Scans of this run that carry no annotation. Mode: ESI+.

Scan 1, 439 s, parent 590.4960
137.0623 65
155.1003 65
211.0397 52
230.0530 67
305.1424 50
315.1584 50
327.2313 52
365.1327 100
570.4510 54
587.4826 60

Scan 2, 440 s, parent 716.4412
105.0333 17
129.0502 11
177.0903 100
178.0939 16
359.2314 9
365.1375 12
369.9060 8
377.1966 66
378.2039 13
505.2484 9

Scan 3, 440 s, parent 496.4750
133.0860 12
177.1111 7
197.2221 5
283.1746 26
284.1801 8
285.2796 9
329.3045 9
479.3943 100
480.3978 34
481.4042 6

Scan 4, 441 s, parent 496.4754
133.0860 10
177.1128 11
283.1750 20
285.2794 9
329.3042 5
479.3948 100
480.3979 26
481.3992 5

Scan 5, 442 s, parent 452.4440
133.0853 16
151.0951 5
177.1122 9
221.1377 7
239.1491 37
240.1525 7
285.2789 11
329.3048 6
435.3676 100
436.3727 25

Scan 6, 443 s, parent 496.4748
246.0825 8
247.1618 10
283.1768 22
284.1807 10
285.2741 16
330.2942 8
479.3931 100
480.3996 28
481.4024 14
494.5634 13

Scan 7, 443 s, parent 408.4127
133.0860 14
151.0950 6
177.1111 10
195.1226 47
196.1256 6
285.2766 6
286.2791 5
391.3408 100
392.3448 25

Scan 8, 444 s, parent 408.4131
133.0849 7
177.1115 15
195.1226 39
197.1273 4
197.2262 7
285.2768 6
391.3403 100
392.3441 31
393.3438 7

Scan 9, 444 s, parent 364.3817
113.1350 9
133.0858 34
134.0876 7
151.0964 100
152.0987 12
165.0822 9
197.2242 9
286.2758 5
347.3163 87
348.3169 22

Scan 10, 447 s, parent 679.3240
337.1041 49
338.1069 11
365.1349 100
366.1389 34
367.1408 5

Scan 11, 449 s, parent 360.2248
105.0328 38
163.0746 100
164.0789 13

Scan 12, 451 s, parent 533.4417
133.0842 14
309.2781 100
310.2853 25
332.1952 10
452.3967 35
524.8719 34
524.9315 11
525.3740 23
527.3483 34
527.8448 13

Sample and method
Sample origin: Homo sapiens
Instrument: maXis
This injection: material: skin swab
Study: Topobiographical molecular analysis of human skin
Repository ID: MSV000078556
